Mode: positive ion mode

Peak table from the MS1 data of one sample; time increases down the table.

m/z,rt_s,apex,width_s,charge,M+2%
100.013,534,5.1e0,7,-,-
117.932,536,6.1e0,3,-,-
115.969,537,2.3e1,8,-,-
154.975,537,6.2e0,5,-,-
141.959,539,5.3e1,3,-,-
100.015,541,8.1e0,14,-,-
184.981,541,1.2e1,6,-,-
186.957,542,4.0e1,14,-,-
111.989,542,2.4e1,7,-,-
112.961,542,1.2e1,6,-,-
410.137,543,4.3e1,4,-,-
425.109,543,1.9e1,3,-,-
466.191,544,4.1e1,4,-,-
419.203,544,3.5e1,14,-,-
147.069,544,9.0e0,3,-,-
102.038,544,8.1e0,5,-,-
241.881,545,1.4e1,8,-,-
389.164,545,2.6e1,3,-,-
117.963,545,9.3e0,5,-,-
489.048,545,6.1e0,5,-,-
110.023,546,2.6e1,3,-,-
102.095,546,9.1e0,5,-,-
101.509,546,6.1e0,4,-,-
102.012,546,8.1e0,5,-,-
795.262,547,2.1e1,3,-,-
112.965,547,1.3e1,13,-,-
236.927,547,8.1e0,5,-,-
126.958,547,5.1e0,3,-,-
258.229,548,1.2e1,7,-,-
145.927,548,1.2e1,5,-,-
114.975,548,1.0e1,5,-,-
389.161,549,3.1e1,6,-,-
101.014,549,6.1e0,5,-,-
117.937,549,6.1e0,5,-,-
111.987,550,2.1e1,6,-,-
102.021,550,9.1e0,7,-,-
106.079,550,9.0e0,5,-,-
486.062,551,3.2e1,4,-,-
425.105,551,3.0e1,8,-,-
127.973,551,6.1e0,4,-,-
